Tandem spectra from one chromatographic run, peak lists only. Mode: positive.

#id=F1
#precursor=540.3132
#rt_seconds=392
[86.0990, 6]; [93.0717, 2]; [104.1085, 38]; [125.0010, 4]; [133.0917, 3]
[146.9840, 17]; [184.0765, 39]; [335.2634, 11]; [336.2704, 3]; [463.2149, 3]
[481.2400, 100]; [482.2414, 28]; [483.2506, 3]; [524.3168, 3]; [540.3158, 9]

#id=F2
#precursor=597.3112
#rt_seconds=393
[95.0873, 3]; [98.9856, 4]; [109.1033, 3]; [121.1030, 2]; [155.0124, 11]
[173.0234, 4]; [245.2288, 2]; [261.0402, 3]; [263.2412, 6]; [317.0665, 2]
[335.0785, 4]; [337.2788, 100]; [338.2821, 24]; [339.2844, 3]

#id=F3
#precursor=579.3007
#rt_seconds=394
[81.0715, 6]; [93.0715, 3]; [95.0876, 6]; [98.9856, 11]; [107.0881, 2]
[109.0312, 2]; [109.1031, 4]; [119.0877, 3]; [121.1029, 4]; [123.1184, 5]
[133.1040, 4]; [135.1184, 3]; [137.1350, 3]; [147.1183, 4]; [149.1339, 3]
[155.0131, 100]; [156.0155, 3]; [161.1371, 4]; [163.1487, 5]; [173.0213, 2]
[175.1485, 3]; [184.0760, 4]; [245.2290, 13]; [263.2405, 29]; [264.2447, 8]
[317.0674, 8]; [337.2788, 38]; [338.2818, 8]; [473.2033, 3]; [577.3979, 6]

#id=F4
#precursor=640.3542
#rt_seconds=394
[89.0612, 2]; [129.0920, 2]; [147.1037, 2]; [188.0952, 10]; [206.1051, 3]
[220.0388, 8]; [263.2369, 3]; [268.0549, 2]; [286.9970, 10]; [304.0817, 2]
[337.2784, 100]; [338.2812, 25]; [339.2826, 3]; [461.2107, 18]; [538.3008, 3]
[556.3101, 5]; [637.4032, 2]; [640.3538, 2]

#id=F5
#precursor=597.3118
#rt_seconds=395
[95.0873, 4]; [98.9860, 5]; [109.1037, 3]; [123.1187, 3]; [155.0127, 14]
[173.0232, 5]; [245.2299, 2]; [261.0417, 5]; [263.2412, 5]; [317.0678, 2]
[335.0775, 4]; [337.2789, 100]; [338.2820, 22]; [339.2857, 3]

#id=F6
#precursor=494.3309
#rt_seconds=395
[86.0984, 3]; [104.1084, 17]; [105.1125, 2]; [125.0015, 7]; [184.0763, 100]
[185.0795, 6]; [258.1133, 3]; [311.2637, 4]; [476.3198, 4]; [494.3306, 18]

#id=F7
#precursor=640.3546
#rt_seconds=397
[122.0620, 9]; [134.0619, 3]; [140.0725, 9]; [152.0734, 16]; [170.0839, 7]
[188.0943, 55]; [189.0968, 5]; [206.1049, 11]; [220.0398, 9]; [294.0778, 8]
[337.2785, 100]; [338.2827, 26]; [339.2847, 3]; [538.2997, 13]; [539.3030, 4]
[556.3112, 41]; [557.3145, 13]; [558.3176, 2]; [586.3231, 4]; [604.3345, 8]
[605.3369, 3]; [622.3447, 3]; [640.3561, 4]

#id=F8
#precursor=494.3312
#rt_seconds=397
[86.0985, 3]; [104.1092, 18]; [125.0020, 7]; [184.0761, 100]; [185.0766, 6]
[186.0797, 3]; [258.1155, 3]; [311.2616, 6]; [312.2638, 2]; [476.3211, 4]
[494.3297, 17]

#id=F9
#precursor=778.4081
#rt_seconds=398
[122.0617, 6]; [134.0633, 2]; [140.0734, 8]; [152.0728, 24]; [153.0739, 2]
[170.0831, 6]; [184.0758, 3]; [188.0937, 8]; [206.1057, 2]; [220.0402, 7]
[250.0529, 2]; [294.0763, 7]; [313.2786, 99]; [314.2833, 22]; [315.2863, 3]
[350.1512, 4]; [368.1648, 3]; [437.2010, 2]; [454.2981, 8]; [514.3003, 19]
[515.3042, 6]; [532.3107, 100]; [533.3151, 32]; [534.3151, 7]; [544.3140, 3]
[562.3224, 16]; [563.3253, 7]; [580.3329, 12]; [581.3347, 4]; [598.3423, 2]
[616.3504, 2]; [742.3875, 9]; [743.3918, 3]; [760.3970, 7]; [761.4073, 2]
[778.4101, 11]

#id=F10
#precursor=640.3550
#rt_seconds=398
[106.0671, 3]; [122.0616, 8]; [140.0726, 9]; [152.0731, 13]; [170.0837, 7]
[188.0948, 47]; [189.0979, 4]; [206.1055, 13]; [220.0396, 9]; [276.0692, 3]
[294.0777, 8]; [337.2787, 100]; [338.2820, 24]; [339.2856, 3]; [538.2994, 14]
[539.3031, 5]; [556.3102, 41]; [557.3141, 13]; [558.3184, 3]; [586.3217, 6]
[604.3307, 9]; [605.3370, 3]; [622.3427, 3]; [640.3553, 5]

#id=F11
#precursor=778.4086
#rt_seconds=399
[122.0626, 6]; [133.0879, 3]; [134.0595, 3]; [140.0703, 7]; [152.0724, 15]
[170.0824, 5]; [184.0792, 8]; [188.0875, 5]; [220.0394, 9]; [294.0763, 6]
[313.2791, 92]; [314.2826, 19]; [337.2777, 5]; [368.1591, 3]; [393.2672, 9]
[407.1908, 3]; [454.3008, 4]; [514.3012, 16]; [515.3055, 7]; [532.3098, 100]
[533.3147, 34]; [534.3167, 10]; [544.3077, 3]; [562.3227, 16]; [563.3284, 5]
[580.3317, 8]; [581.3298, 5]; [598.3339, 4]; [742.3890, 5]; [760.3979, 5]
[778.4011, 13]

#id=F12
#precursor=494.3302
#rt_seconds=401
[86.1001, 7]; [104.1081, 26]; [107.0875, 4]; [125.0004, 11]; [145.1273, 4]
[184.0760, 100]; [185.0793, 9]; [258.1150, 6]; [311.2596, 9]; [494.3307, 18]

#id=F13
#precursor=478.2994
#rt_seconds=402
[81.0735, 2]; [86.0994, 7]; [95.0871, 6]; [104.1092, 18]; [107.0887, 3]
[109.1042, 3]; [123.1189, 3]; [125.0014, 6]; [133.1014, 3]; [147.1214, 4]
[149.1326, 2]; [175.1493, 3]; [184.0761, 100]; [263.2484, 3]; [299.2635, 7]
[306.2880, 8]; [337.2792, 75]; [338.2811, 20]; [339.2853, 2]; [464.3173, 5]
[475.2763, 3]; [475.3314, 20]; [476.3443, 3]

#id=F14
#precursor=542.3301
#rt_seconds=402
[86.0974, 7]; [95.0872, 3]; [104.1092, 4]; [146.9841, 100]; [147.9853, 2]
[164.9952, 7]; [184.0786, 7]; [240.1055, 3]; [263.2406, 2]; [337.2787, 72]
[338.2832, 20]; [339.2861, 3]; [359.2613, 9]; [483.2542, 71]; [484.2601, 18]
[485.2585, 4]; [542.3306, 34]

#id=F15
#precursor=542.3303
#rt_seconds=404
[86.0989, 6]; [89.0622, 3]; [95.0871, 4]; [104.1082, 4]; [107.0857, 2]
[109.1026, 4]; [133.0907, 5]; [146.9839, 100]; [147.1195, 2]; [147.9850, 2]
[149.1335, 2]; [161.1349, 2]; [164.9928, 5]; [184.0763, 57]; [185.0772, 6]
[207.0589, 2]; [240.1012, 2]; [337.2784, 75]; [338.2828, 18]; [359.2624, 7]
[360.2667, 2]; [483.2558, 69]; [484.2605, 19]; [485.2623, 3]; [542.3292, 34]

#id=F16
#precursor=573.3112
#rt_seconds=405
[98.9859, 3]; [155.0132, 11]; [173.0248, 3]; [239.2406, 3]; [261.0417, 2]
[313.2781, 100]; [314.2815, 20]; [335.0758, 3]

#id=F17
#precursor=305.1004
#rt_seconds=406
[151.1156, 3]; [190.0874, 5]; [218.0847, 12]; [219.0891, 5]; [233.0426, 15]
[247.1220, 6]; [261.0361, 100]; [262.0427, 35]; [263.0425, 6]; [276.0605, 10]
[277.0671, 5]; [290.0759, 38]; [291.0794, 4]; [305.1006, 7]

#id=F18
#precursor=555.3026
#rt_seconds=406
[89.0602, 6]; [95.0868, 5]; [98.9871, 5]; [133.0881, 5]; [154.9891, 7]
[155.0127, 100]; [156.0163, 6]; [184.0749, 5]; [239.2404, 17]; [313.2812, 31]
[317.0689, 6]; [391.1328, 4]; [393.2463, 5]; [473.2037, 16]; [474.2182, 5]
[553.3608, 4]

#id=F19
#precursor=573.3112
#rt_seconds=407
[98.9872, 3]; [155.0128, 13]; [173.0220, 3]; [239.2397, 6]; [261.0411, 2]
[313.2798, 100]; [314.2833, 23]; [315.2865, 3]; [335.0793, 3]

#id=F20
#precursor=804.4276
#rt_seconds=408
[89.0622, 3]; [104.1100, 22]; [122.0620, 5]; [133.0865, 4]; [134.0639, 4]
[140.0743, 9]; [152.0723, 12]; [159.1421, 6]; [170.0831, 4]; [184.0772, 14]
[188.0938, 5]; [206.1067, 5]; [220.0416, 5]; [294.0812, 7]; [339.2958, 86]
[340.2976, 16]; [350.1494, 4]; [480.3137, 7]; [483.2556, 54]; [484.2574, 16]
[520.3499, 18]; [540.3174, 15]; [541.3248, 6]; [542.3296, 75]; [543.3377, 19]
[544.3369, 5]; [558.3267, 100]; [559.3303, 37]; [560.3331, 7]; [588.3375, 18]
[589.3440, 5]; [606.3480, 10]; [607.3553, 4]; [768.4011, 6]; [786.4147, 4]
[804.4291, 9]

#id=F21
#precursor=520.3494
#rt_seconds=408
[86.0989, 4]; [104.1094, 22]; [125.0024, 7]; [184.0771, 100]; [185.0802, 7]
[258.1151, 3]; [337.2804, 4]; [502.3381, 5]; [520.3494, 24]

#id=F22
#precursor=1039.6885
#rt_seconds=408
[104.1093, 6]; [184.0770, 12]; [502.3379, 4]; [520.3494, 100]; [521.3528, 28]
[522.3552, 5]; [1039.6895, 19]

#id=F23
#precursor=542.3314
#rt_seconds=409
[86.0984, 4]; [104.1094, 29]; [146.9847, 15]; [184.0768, 8]; [337.2121, 2]
[337.2799, 11]; [338.2826, 3]; [439.2279, 2]; [473.2063, 2]; [483.2571, 100]
[484.2609, 26]; [485.2632, 4]; [502.3387, 4]; [542.3308, 18]

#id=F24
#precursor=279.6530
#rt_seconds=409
[71.0742, 4]; [86.0990, 10]; [91.0577, 7]; [95.0882, 10]; [98.9885, 4]
[104.1097, 61]; [112.9933, 28]; [119.0878, 8]; [125.0028, 21]; [131.0040, 22]
[136.9331, 22]; [139.0334, 14]; [148.0367, 6]; [149.0136, 23]; [154.9445, 20]
[162.9502, 17]; [166.0662, 4]; [167.0342, 4]; [169.0572, 5]; [172.9545, 16]
[180.9614, 17]; [181.0293, 5]; [181.9651, 4]; [184.0350, 6]; [184.0770, 100]
[185.0819, 5]; [190.9663, 15]; [192.9637, 5]; [198.9727, 32]; [210.9716, 11]
[216.9830, 35]; [217.9897, 4]; [228.9829, 22]; [240.0292, 5]; [240.1078, 5]
[244.0311, 4]

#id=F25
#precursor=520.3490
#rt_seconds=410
[86.0989, 4]; [104.1093, 22]; [125.0023, 7]; [184.0769, 100]; [185.0800, 6]
[258.1151, 3]; [337.2795, 4]; [502.3374, 5]; [520.3484, 21]

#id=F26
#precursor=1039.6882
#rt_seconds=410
[104.1091, 7]; [184.0766, 15]; [502.3386, 4]; [520.3486, 100]; [521.3518, 28]
[522.3546, 5]; [1039.6882, 14]

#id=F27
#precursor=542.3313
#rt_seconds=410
[86.0987, 3]; [104.1093, 26]; [146.9844, 15]; [184.0766, 12]; [337.2786, 13]
[338.2829, 3]; [439.2296, 2]; [473.2054, 2]; [483.2561, 100]; [484.2599, 25]
[485.2644, 4]; [542.3298, 15]

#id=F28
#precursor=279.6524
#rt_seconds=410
[79.0578, 11]; [81.0714, 8]; [95.0878, 15]; [104.1087, 66]; [109.1056, 8]
[112.9931, 29]; [118.9224, 9]; [125.0024, 26]; [131.0033, 17]; [133.0678, 13]
[136.9335, 20]; [139.0330, 14]; [149.0157, 15]; [154.9442, 17]; [162.9502, 15]
[163.0160, 12]; [165.0588, 9]; [167.0275, 8]; [172.9561, 31]; [180.9602, 18]
[184.0763, 100]; [185.0771, 7]; [190.9733, 8]; [192.9635, 7]; [198.9709, 25]
[210.9731, 11]; [216.9839, 34]; [228.9837, 21]; [240.1022, 7]; [258.0455, 13]

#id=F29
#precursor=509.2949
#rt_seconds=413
[81.0721, 2]; [95.0888, 5]; [98.9855, 10]; [104.1089, 12]; [109.1037, 4]
[121.1029, 3]; [123.1191, 4]; [125.0027, 3]; [133.0909, 3]; [147.1216, 4]
[149.1346, 2]; [155.0125, 14]; [163.1506, 3]; [173.0244, 8]; [175.1467, 2]
[184.0762, 48]; [185.0786, 5]; [263.2401, 7]; [337.2791, 100]; [338.2826, 28]
[339.2826, 3]

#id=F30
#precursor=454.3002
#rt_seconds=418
[95.0887, 2]; [98.9846, 2]; [155.0133, 3]; [216.0668, 2]; [239.2425, 4]
[282.2854, 14]; [283.2871, 3]; [313.2791, 100]; [314.2805, 21]

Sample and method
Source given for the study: food metagenome
Acquired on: maXis
Preparation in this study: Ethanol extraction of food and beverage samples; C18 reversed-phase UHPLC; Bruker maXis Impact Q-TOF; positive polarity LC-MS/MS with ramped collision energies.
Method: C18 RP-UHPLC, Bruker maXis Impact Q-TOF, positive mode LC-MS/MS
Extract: ethanol
Material: food and beverage
Data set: Global Foodomics dataset 3500
Tags: food
Repository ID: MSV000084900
